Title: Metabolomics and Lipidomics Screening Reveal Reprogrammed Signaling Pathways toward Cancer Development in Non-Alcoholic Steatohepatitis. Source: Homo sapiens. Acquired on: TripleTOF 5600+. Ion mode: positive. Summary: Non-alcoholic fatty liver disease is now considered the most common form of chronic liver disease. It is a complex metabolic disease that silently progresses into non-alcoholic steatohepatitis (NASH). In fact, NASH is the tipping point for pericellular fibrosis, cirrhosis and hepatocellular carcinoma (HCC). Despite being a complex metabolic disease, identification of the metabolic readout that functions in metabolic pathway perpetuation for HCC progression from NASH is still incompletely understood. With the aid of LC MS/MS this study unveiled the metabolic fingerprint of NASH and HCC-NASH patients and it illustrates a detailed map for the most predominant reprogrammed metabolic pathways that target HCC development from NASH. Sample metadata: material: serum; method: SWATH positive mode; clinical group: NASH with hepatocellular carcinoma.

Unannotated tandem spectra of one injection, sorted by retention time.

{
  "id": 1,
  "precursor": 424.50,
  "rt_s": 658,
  "ions": [[421.246, 17], [419.225, 20], [417.219, 20], [416.073, 18], [415.301, 45], [414.302, 100], [412.281, 25], [411.228, 21], [409.193, 34], [403.296, 26], [402.163, 18], [353.239, 17], [341.021, 30], [339.266, 28], [299.143, 26], [296.097, 19], [295.104, 38], [112.896, 16]]
}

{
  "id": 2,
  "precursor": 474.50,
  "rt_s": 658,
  "ions": [[470.229, 20], [461.236, 21], [461.153, 24], [460.246, 26], [455.244, 20], [453.227, 19], [447.122, 26], [446.122, 34], [445.119, 100], [431.086, 30], [430.092, 36], [429.091, 52], [414.335, 21], [345.145, 29], [342.020, 32], [341.018, 92], [324.980, 26], [147.066, 25]]
}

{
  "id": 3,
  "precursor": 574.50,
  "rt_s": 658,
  "ions": [[569.271, 7], [569.192, 16], [568.185, 34], [567.317, 6], [567.183, 100], [565.300, 8], [563.414, 8], [561.486, 6], [559.477, 7], [559.250, 8], [552.213, 12], [551.253, 9], [551.213, 20], [392.152, 10], [391.150, 33], [376.185, 10], [375.178, 37], [299.138, 8]]
}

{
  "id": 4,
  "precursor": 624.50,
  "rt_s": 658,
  "ions": [[619.490, 21], [619.236, 20], [617.470, 15], [615.439, 16], [615.246, 13], [613.415, 19], [612.193, 18], [611.183, 28], [610.178, 37], [605.133, 12], [472.310, 14], [450.324, 23], [433.316, 11], [432.312, 47], [415.305, 35], [414.299, 100], [355.068, 29], [339.268, 17]]
}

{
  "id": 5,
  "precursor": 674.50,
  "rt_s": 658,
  "ions": [[669.324, 8], [667.325, 11], [666.311, 32], [665.311, 43], [664.314, 100], [663.271, 9], [658.245, 7], [657.346, 11], [657.248, 8], [654.320, 7], [653.361, 7], [653.327, 10], [651.342, 12], [650.254, 22], [649.251, 55], [642.350, 9], [488.289, 9], [430.304, 7]]
}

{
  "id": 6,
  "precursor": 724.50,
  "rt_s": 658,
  "ions": [[721.226, 27], [720.440, 14], [720.236, 27], [719.233, 100], [718.403, 9], [717.421, 11], [714.375, 11], [713.341, 10], [713.294, 9], [708.411, 9], [703.267, 30], [702.273, 24], [689.218, 16], [688.195, 11], [687.210, 47], [671.249, 9], [627.149, 14], [625.149, 9]]
}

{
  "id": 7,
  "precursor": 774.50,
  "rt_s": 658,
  "ions": [[772.399, 33], [772.312, 53], [771.386, 59], [770.416, 56], [769.321, 33], [766.155, 34], [765.459, 62], [765.369, 33], [764.475, 100], [764.116, 44], [762.251, 33], [760.426, 49], [760.212, 31], [758.325, 33], [758.231, 69], [757.335, 36], [752.464, 32], [724.268, 35]]
}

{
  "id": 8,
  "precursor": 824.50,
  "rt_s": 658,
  "ions": [[821.417, 36], [820.405, 36], [820.324, 36], [817.428, 36], [817.379, 43], [815.437, 100], [814.675, 34], [814.396, 36], [813.361, 50], [811.696, 64], [809.389, 41], [809.299, 34], [808.726, 36], [806.112, 45], [805.342, 45], [804.232, 61], [801.381, 59], [551.493, 62]]
}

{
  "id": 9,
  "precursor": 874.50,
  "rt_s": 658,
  "ions": [[869.518, 45], [869.388, 51], [868.567, 56], [868.485, 53], [867.378, 45], [866.488, 50], [864.357, 53], [863.508, 59], [862.402, 89], [861.685, 45], [861.461, 53], [860.721, 61], [860.429, 53], [859.312, 67], [857.337, 87], [856.553, 100], [854.483, 45], [853.425, 70]]
}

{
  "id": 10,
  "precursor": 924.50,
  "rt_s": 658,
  "ions": [[922.510, 49], [922.003, 37], [921.499, 61], [920.506, 61], [919.436, 49], [917.073, 46], [915.355, 55], [914.139, 42], [913.568, 37], [912.369, 76], [910.528, 36], [907.531, 36], [907.386, 36], [907.276, 54], [905.471, 100], [904.427, 36], [904.327, 36], [902.747, 36]]
}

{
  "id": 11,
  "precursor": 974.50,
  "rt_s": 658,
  "ions": [[972.576, 100], [972.210, 75], [970.546, 58], [966.544, 79], [966.443, 75], [964.563, 58], [963.532, 63], [963.439, 63], [962.571, 58], [962.510, 67], [961.354, 83], [960.598, 83], [958.441, 63], [957.795, 75], [957.449, 71], [956.553, 58], [955.087, 66], [950.503, 66]]
}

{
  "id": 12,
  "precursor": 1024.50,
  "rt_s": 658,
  "ions": [[1022.546, 47], [1022.368, 53], [1021.574, 34], [1021.505, 30], [1020.580, 28], [1019.862, 36], [1019.124, 30], [1016.638, 100], [1013.649, 30], [1010.547, 55], [1009.817, 34], [1009.536, 34], [1008.485, 40], [1007.536, 62], [1006.999, 30], [1006.561, 30], [1005.326, 37], [1003.822, 34]]
}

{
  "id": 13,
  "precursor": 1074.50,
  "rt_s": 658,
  "ions": [[1072.252, 46], [1071.829, 54], [1071.439, 46], [1069.333, 46], [1068.575, 51], [1068.271, 46], [1067.551, 44], [1066.872, 41], [1066.624, 41], [1065.594, 97], [1065.189, 51], [1063.305, 56], [1061.639, 61], [1060.642, 100], [1059.468, 66], [1056.154, 46], [1052.923, 51], [1043.655, 46]]
}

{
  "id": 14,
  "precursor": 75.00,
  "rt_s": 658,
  "ions": [[72.081, 18], [70.062, 4], [69.043, 12], [65.039, 2], [61.041, 8], [61.026, 2], [60.080, 7], [60.049, 8], [59.049, 100], [58.872, 4], [58.067, 3], [56.047, 4], [55.053, 7], [53.038, 7], [53.002, 15]]
}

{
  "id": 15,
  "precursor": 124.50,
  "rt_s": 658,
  "ions": [[122.098, 14], [121.029, 22], [118.086, 100], [116.073, 13], [115.053, 12], [104.067, 14], [91.054, 13], [84.045, 14], [81.071, 14], [79.056, 19], [77.039, 12], [73.064, 24], [72.081, 13], [70.066, 13], [59.072, 14], [59.050, 45], [58.066, 35], [55.054, 15]]
}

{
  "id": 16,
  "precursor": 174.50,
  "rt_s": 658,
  "ions": [[171.099, 43], [163.123, 42], [163.039, 48], [162.115, 62], [161.098, 48], [156.080, 35], [149.022, 100], [135.107, 36], [121.071, 46], [120.081, 49], [115.057, 33], [107.085, 49], [105.068, 34], [103.044, 37], [93.070, 33], [91.056, 32], [81.071, 39], [77.040, 33]]
}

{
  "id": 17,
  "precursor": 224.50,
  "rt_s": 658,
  "ions": [[220.180, 28], [217.108, 23], [214.091, 24], [205.157, 100], [203.062, 96], [200.150, 28], [165.056, 25], [159.067, 26], [149.023, 72], [145.099, 21], [143.069, 23], [133.100, 24], [131.082, 23], [129.064, 22], [125.016, 26], [119.084, 22], [93.071, 20], [77.038, 25]]
}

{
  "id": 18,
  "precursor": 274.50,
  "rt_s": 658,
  "ions": [[271.189, 4], [264.030, 3], [263.026, 12], [255.171, 3], [205.084, 6], [201.047, 2], [184.034, 2], [161.096, 3], [150.025, 14], [149.021, 100], [133.089, 3], [121.026, 6], [112.896, 2], [109.099, 2], [107.078, 2], [57.068, 2]]
}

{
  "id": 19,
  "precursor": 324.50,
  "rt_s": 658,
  "ions": [[316.134, 6], [315.130, 35], [310.199, 17], [301.136, 12], [287.133, 6], [283.108, 9], [269.126, 10], [257.104, 5], [255.110, 5], [246.139, 5], [241.136, 5], [241.092, 9], [216.119, 20], [215.118, 100], [187.123, 10], [185.108, 6], [174.092, 5], [146.096, 6]]
}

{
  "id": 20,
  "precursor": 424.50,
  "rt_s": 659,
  "ions": [[420.318, 15], [420.143, 15], [419.259, 15], [417.167, 19], [415.302, 77], [414.303, 100], [413.212, 17], [412.284, 30], [403.187, 21], [402.310, 30], [339.267, 35], [281.066, 21], [221.087, 17], [215.179, 22], [185.120, 29], [149.028, 20], [133.087, 19], [112.896, 20]]
}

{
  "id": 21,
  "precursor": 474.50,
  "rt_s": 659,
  "ions": [[471.185, 23], [470.225, 41], [465.173, 29], [462.149, 30], [460.243, 37], [453.209, 24], [447.117, 40], [446.116, 57], [445.117, 100], [430.087, 27], [429.089, 86], [369.124, 28], [345.144, 46], [343.014, 31], [342.015, 24], [341.017, 98], [221.077, 23], [147.064, 31]]
}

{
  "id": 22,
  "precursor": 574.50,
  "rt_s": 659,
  "ions": [[571.358, 7], [569.184, 21], [568.184, 27], [567.183, 100], [566.320, 11], [565.239, 6], [562.322, 9], [559.470, 21], [559.249, 7], [552.209, 11], [551.499, 7], [551.214, 29], [470.268, 10], [469.264, 6], [392.155, 10], [391.155, 31], [376.177, 7], [375.177, 30]]
}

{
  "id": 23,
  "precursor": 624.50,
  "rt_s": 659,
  "ions": [[619.244, 15], [617.469, 15], [613.193, 15], [612.184, 31], [611.189, 20], [610.187, 52], [608.359, 17], [590.328, 15], [472.310, 11], [450.325, 37], [433.320, 10], [432.312, 47], [415.306, 39], [414.301, 100], [356.072, 11], [355.071, 28], [339.267, 20], [221.087, 11]]
}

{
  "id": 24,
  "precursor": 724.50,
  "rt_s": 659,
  "ions": [[721.261, 29], [720.429, 25], [720.240, 55], [719.226, 100], [714.333, 14], [709.283, 18], [708.297, 14], [706.404, 17], [704.265, 27], [703.266, 45], [702.259, 32], [689.206, 21], [688.210, 22], [687.238, 19], [687.199, 99], [608.128, 19], [607.116, 14], [421.034, 14]]
}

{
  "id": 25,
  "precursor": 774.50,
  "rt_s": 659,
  "ions": [[772.397, 56], [769.401, 47], [768.394, 41], [768.196, 51], [767.333, 35], [766.131, 31], [765.456, 48], [764.459, 97], [764.229, 31], [763.420, 31], [763.100, 31], [762.047, 31], [759.363, 31], [759.226, 54], [758.218, 100], [757.363, 40], [753.402, 38], [753.317, 49]]
}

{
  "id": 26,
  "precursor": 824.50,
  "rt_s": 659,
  "ions": [[822.508, 78], [821.370, 59], [818.451, 70], [818.373, 78], [817.454, 66], [817.005, 58], [816.262, 78], [815.399, 54], [814.186, 62], [813.320, 58], [811.535, 69], [810.528, 97], [809.407, 100], [807.478, 46], [804.449, 77], [802.397, 69], [624.645, 72], [523.439, 47]]
}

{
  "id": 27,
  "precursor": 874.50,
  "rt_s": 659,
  "ions": [[870.371, 60], [869.449, 60], [867.484, 50], [866.343, 57], [866.031, 53], [865.345, 74], [864.417, 50], [862.948, 67], [861.460, 91], [859.402, 100], [858.363, 67], [857.531, 77], [857.351, 60], [856.135, 63], [854.481, 53], [853.443, 53], [579.526, 49], [551.501, 62]]
}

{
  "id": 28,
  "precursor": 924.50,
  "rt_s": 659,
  "ions": [[922.515, 86], [921.499, 38], [921.129, 32], [919.435, 100], [918.060, 34], [917.888, 34], [916.342, 38], [916.250, 30], [914.463, 60], [912.356, 32], [909.224, 51], [906.491, 45], [905.493, 95], [905.392, 51], [901.366, 36], [897.828, 42], [886.265, 33], [429.097, 35]]
}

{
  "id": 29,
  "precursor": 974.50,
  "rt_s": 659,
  "ions": [[972.378, 54], [971.603, 54], [969.804, 51], [969.254, 41], [966.536, 67], [965.788, 47], [964.367, 50], [964.021, 47], [963.464, 54], [960.564, 100], [958.431, 53], [957.482, 81], [957.371, 64], [954.933, 53], [953.365, 53], [951.519, 83], [951.230, 80], [951.072, 60]]
}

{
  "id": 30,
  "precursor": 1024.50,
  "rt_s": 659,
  "ions": [[1022.430, 49], [1021.628, 46], [1021.544, 29], [1020.091, 29], [1018.626, 39], [1017.627, 29], [1016.618, 39], [1016.448, 100], [1015.607, 32], [1014.448, 29], [1012.968, 34], [1009.986, 37], [1009.578, 29], [1009.510, 34], [1008.452, 53], [1006.568, 58], [1003.388, 29], [1001.209, 34]]
}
